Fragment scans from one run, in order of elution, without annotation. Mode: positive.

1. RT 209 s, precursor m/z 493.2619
89.059 3
133.087 2
293.141 5
312.117 2
493.262 100

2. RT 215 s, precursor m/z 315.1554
139.050 14
145.016 39
152.059 9
161.064 30
163.026 25
174.071 17
183.077 16
189.043 65
196.084 19
207.052 30
218.097 16
233.068 88
249.114 10
251.080 30
271.130 14
277.095 47
293.142 41
315.155 100

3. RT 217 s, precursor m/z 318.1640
150.030 27
229.139 28
237.142 100
246.147 45
277.100 25

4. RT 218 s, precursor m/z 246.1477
148.007 8
165.031 9
166.016 8
174.104 13
183.042 6
183.108 11
184.025 6
187.098 8
192.119 6
201.125 12
210.131 12
215.132 9
219.133 23
224.139 11
228.137 70
237.142 100
238.145 6
246.147 43

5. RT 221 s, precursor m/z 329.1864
87.042 20
89.059 100
133.084 95
177.109 35

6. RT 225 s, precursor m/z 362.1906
89.060 43
133.086 13
145.012 12
161.065 11
177.113 10
188.917 6
189.042 17
223.063 7
233.068 27
234.076 7
237.065 6
277.094 9
321.121 6
337.673 12
359.182 11
359.680 21
360.180 15
362.190 100

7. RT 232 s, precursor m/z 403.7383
89.059 100
133.084 58
144.076 22
161.064 18
174.072 21
177.111 32
189.043 22
196.084 26
207.056 17
218.099 21
233.067 67
240.110 34
251.080 27
262.126 21
277.096 53
321.121 21
381.195 42
381.697 17

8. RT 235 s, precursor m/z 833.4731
133.085 2
211.095 1
622.037 1
831.476 3
833.474 100

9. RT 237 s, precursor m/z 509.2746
87.043 3
89.060 12
131.067 3
133.084 20
177.108 4
233.068 5
277.094 4
431.724 3
437.230 3
447.235 4
450.244 10
450.743 3
458.225 3
466.207 3
506.268 14
506.765 11
507.268 5
509.273 100

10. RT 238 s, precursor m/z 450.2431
89.059 5
133.084 7
144.077 2
177.110 4
189.044 1
207.052 1
221.137 1
233.070 2
240.108 1
251.078 1
277.093 2
321.123 1
425.223 2
447.234 10
447.736 8
448.239 2
448.742 1
450.242 100

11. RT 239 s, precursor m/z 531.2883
89.059 3
133.084 2
177.111 1
233.067 1
349.183 2
393.206 2
405.211 1
437.239 3
449.241 2
481.263 2
482.265 1
493.263 2
525.286 2
528.278 12
528.781 9
529.281 4
529.783 1
531.288 100

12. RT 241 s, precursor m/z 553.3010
89.059 2
133.084 3
177.111 1
305.155 1
349.183 1
393.207 2
437.234 3
449.234 1
481.259 2
493.261 1
525.287 2
528.781 1
537.290 1
550.292 11
550.794 7
551.294 3
551.795 1
553.301 100

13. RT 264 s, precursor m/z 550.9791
89.059 100
133.084 94
144.076 34
166.088 32
177.111 67
221.138 16
233.068 31
240.111 17
277.102 16
305.157 18
393.208 19
437.233 30
449.231 21
481.259 37
493.262 23
525.287 26
526.299 17
537.288 36

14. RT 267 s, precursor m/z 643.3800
87.043 13
89.058 54
99.040 5
101.058 8
102.066 6
117.089 5
124.079 9
131.070 8
133.084 100
134.087 5
145.084 11
177.110 46
221.136 5
349.180 5
569.314 6
597.326 6
602.017 7
613.338 5

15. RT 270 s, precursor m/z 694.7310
89.060 19
133.084 36
175.094 4
177.106 8
409.196 6
425.162 33
431.177 100
432.179 18
433.179 4
437.235 5
493.147 6
499.095 5
525.292 5
569.316 6
613.345 8
657.370 7
692.716 4
693.047 8

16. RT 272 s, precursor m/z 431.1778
124.936 14
142.947 1
185.115 4
287.062 13
288.065 1
425.158 1
429.156 1
431.177 100

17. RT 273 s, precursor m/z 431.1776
124.936 15
185.113 5
287.060 15
288.065 1
429.156 1
431.178 100

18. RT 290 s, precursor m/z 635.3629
199.138 3
284.163 4
585.349 2
633.401 14
635.361 100

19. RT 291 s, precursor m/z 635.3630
199.128 10
449.207 3
633.400 15
635.359 100

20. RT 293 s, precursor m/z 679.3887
133.085 4
199.130 12
622.033 2
679.389 100

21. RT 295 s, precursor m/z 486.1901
95.085 9
137.132 42
149.022 100
150.026 17
151.029 7
154.156 11
166.049 40
178.049 9
240.997 7
284.165 9
302.175 19
319.202 8
333.995 7
352.014 18
370.024 12
388.033 37
389.038 9
486.192 15

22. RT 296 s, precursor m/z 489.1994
137.131 6
143.104 5
149.024 6
259.009 3
265.080 5
486.688 2
489.199 100

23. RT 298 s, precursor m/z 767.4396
199.131 16
767.442 100

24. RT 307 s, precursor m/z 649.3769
144.072 4
161.073 4
213.147 16
258.180 12
259.186 4
287.210 9
622.032 5
647.414 43
649.375 100

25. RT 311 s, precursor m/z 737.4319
213.146 13
735.416 5
737.431 100

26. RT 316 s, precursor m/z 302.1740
95.083 9
137.133 10
149.022 100
166.049 10
183.067 12
201.079 6
219.092 7
237.101 12
302.173 50

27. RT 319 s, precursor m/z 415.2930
415.201 16
415.293 100

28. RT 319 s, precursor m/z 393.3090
83.085 3
107.084 4
109.100 4
121.098 4
137.131 3
147.116 4
149.129 4
179.142 3
231.211 4
248.237 3
249.221 3
266.246 100
267.250 17
305.222 4
357.290 4
375.300 61
376.304 15
393.309 58

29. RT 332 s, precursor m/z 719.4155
239.163 15
719.420 100

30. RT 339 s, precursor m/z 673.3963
137.132 24
148.039 12
154.157 15
165.063 8
208.170 18
284.162 9
301.186 8
302.171 8
373.211 11
448.224 41
449.219 19
450.205 9
466.234 27
467.235 11
508.365 9
602.364 9
603.366 7
673.398 100

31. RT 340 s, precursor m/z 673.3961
137.132 38
148.040 10
149.022 18
154.157 35
166.048 6
208.168 46
284.166 20
302.175 15
355.202 12
372.230 16
373.216 17
448.225 24
449.214 24
450.212 9
466.231 24
467.237 8
602.357 13
673.396 100

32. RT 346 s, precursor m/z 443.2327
399.170 11
400.174 3
413.187 1
443.233 100

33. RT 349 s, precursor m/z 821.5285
80.947 3
323.259 13
818.499 3
819.512 8
821.525 100

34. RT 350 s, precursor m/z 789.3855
787.443 4
789.385 100

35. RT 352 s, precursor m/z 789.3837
787.409 5
789.385 100

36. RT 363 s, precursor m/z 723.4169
137.131 17
154.160 5
258.184 8
284.166 19
300.207 7
405.213 7
437.316 11
448.222 20
449.208 11
454.346 15
478.232 5
558.363 11
584.350 12
585.349 5
601.376 9
602.361 34
603.366 12
723.412 100

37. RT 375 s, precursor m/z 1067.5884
302.172 5
448.224 8
449.217 3
466.233 8
467.237 3
584.348 3
601.383 4
602.363 14
603.364 8
604.369 3
748.402 6
749.411 2
766.414 6
767.427 3
901.561 2
902.544 6
903.547 5
1067.588 100

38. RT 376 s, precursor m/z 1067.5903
137.131 4
154.160 3
302.169 11
448.226 7
449.214 5
466.236 12
602.359 22
603.369 8
604.367 3
748.411 7
749.414 5
766.417 8
767.422 3
902.557 5
903.567 4
1067.588 100

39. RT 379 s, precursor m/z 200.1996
74.931 5
88.075 13
91.054 4
102.089 8
136.077 4
200.200 100

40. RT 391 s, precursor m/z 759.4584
89.058 4
95.086 2
133.087 4
177.115 2
307.262 20
308.267 5
569.299 2
613.337 2
693.416 2
701.401 3
702.419 2
735.432 2
756.454 4
756.965 3
757.439 2
757.953 2
759.462 100

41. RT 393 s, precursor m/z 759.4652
89.058 3
109.099 1
133.084 8
145.085 1
177.111 4
221.137 1
245.222 1
263.233 2
307.262 23
308.265 7
525.290 2
569.313 1
693.424 1
756.455 4
756.952 4
757.455 2
757.958 1
759.460 100

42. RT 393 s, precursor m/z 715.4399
89.060 4
95.085 1
131.068 1
133.084 10
134.090 1
149.130 1
177.111 4
245.225 2
263.236 1
289.251 1
307.262 24
308.265 7
481.256 2
525.285 1
712.427 6
712.924 4
713.427 2
715.433 100

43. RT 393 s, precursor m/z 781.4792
89.060 4
133.084 9
134.087 1
145.084 1
177.111 3
245.226 1
263.235 1
307.262 24
308.266 6
351.287 1
525.281 1
613.335 1
715.429 1
715.938 1
778.467 6
778.964 5
779.466 2
781.473 100

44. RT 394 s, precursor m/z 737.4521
89.059 4
95.085 1
107.084 1
133.084 7
166.088 1
177.110 3
245.225 1
307.262 25
308.265 6
309.273 1
671.411 1
734.103 1
734.437 8
734.767 1
734.941 7
735.440 3
735.943 1
737.446 100

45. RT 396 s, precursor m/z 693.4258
89.060 6
133.085 11
177.111 4
307.262 27
308.265 7
646.052 4
646.384 2
646.712 3
675.403 2
675.737 2
690.076 16
690.409 38
690.741 15
690.916 6
691.076 6
691.413 4
691.915 2
693.421 100

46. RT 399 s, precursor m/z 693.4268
133.086 5
262.126 4
307.261 15
308.267 6
690.082 4
690.403 5
691.402 14
693.427 100

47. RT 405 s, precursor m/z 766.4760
133.085 3
144.076 5
307.262 11
568.282 4
678.911 3
700.428 5
700.928 6
766.470 100

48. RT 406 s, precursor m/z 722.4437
89.058 5
95.084 2
133.086 8
227.198 2
307.262 17
308.264 3
480.240 3
488.220 2
551.303 2
568.352 2
569.368 2
612.375 2
634.396 3
634.888 5
656.401 10
656.906 9
719.942 3
722.441 100

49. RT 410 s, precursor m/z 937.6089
133.085 1
307.262 2
308.263 2
805.525 1
935.592 1
937.609 100

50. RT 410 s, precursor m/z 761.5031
307.262 1
761.503 100

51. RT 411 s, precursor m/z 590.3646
89.058 1
95.084 3
97.100 1
109.100 2
125.093 1
133.084 3
177.110 1
263.239 1
306.212 1
307.261 18
308.268 5
570.324 1
586.410 1
587.404 26
587.851 1
588.353 2
588.407 8
590.362 100

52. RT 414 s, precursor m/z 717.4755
227.194 1
307.266 1
308.274 1
607.367 1
651.397 1
651.895 1
717.477 100

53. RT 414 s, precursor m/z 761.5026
307.262 1
585.345 1
761.503 100

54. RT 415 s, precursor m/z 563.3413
89.060 1
133.085 1
177.110 1
218.099 1
227.199 26
228.203 5
229.206 1
233.066 1
307.262 1
377.214 1
560.329 1
560.838 1
563.340 100

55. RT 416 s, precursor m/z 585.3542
89.057 1
133.084 1
227.200 28
228.203 4
233.068 1
497.301 2
497.802 1
505.287 1
519.313 6
519.815 4
520.315 1
527.305 2
541.314 1
558.013 1
582.346 3
582.843 3
583.345 1
585.354 100

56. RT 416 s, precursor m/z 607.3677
80.948 3
189.041 4
227.198 25
307.263 18
308.264 4
505.289 5
505.771 3
519.315 27
519.820 10
520.323 3
527.299 10
527.803 3
541.325 24
541.831 15
542.327 5
549.306 4
563.849 4
607.367 100

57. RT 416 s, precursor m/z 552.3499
189.043 5
227.200 100
228.204 17
233.069 10
251.077 5
277.093 7
333.187 5
377.216 5
497.298 8
497.803 6
505.284 12
505.783 6
519.314 45
519.816 24
520.314 10
527.295 12
528.302 5
535.282 5

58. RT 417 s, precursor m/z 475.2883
89.059 3
95.084 1
133.085 3
152.059 1
174.072 2
177.111 1
196.084 2
218.098 1
227.199 59
228.203 10
229.205 1
233.068 1
240.111 1
277.096 1
472.279 4
472.780 3
473.283 1
475.287 100

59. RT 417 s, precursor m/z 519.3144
89.061 1
133.086 2
163.027 1
177.110 1
196.085 1
218.100 1
227.199 38
228.203 6
229.208 1
233.072 2
277.095 1
333.188 1
453.272 2
453.777 1
461.256 2
516.305 3
516.803 3
519.314 100

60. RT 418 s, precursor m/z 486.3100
89.059 4
95.085 2
133.084 3
145.018 2
189.042 2
207.053 2
227.200 100
228.203 14
229.206 2
233.069 3
251.079 2
333.188 4
377.213 3
439.243 1
453.272 2
461.255 2
461.757 2
469.242 1

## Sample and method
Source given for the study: Marine Sediment
Instrument: impact
Extract: 50% methanol
Material: marine reef sediment
Method: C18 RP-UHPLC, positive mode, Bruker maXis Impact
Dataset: SEED Sediment Samples Dec 2018
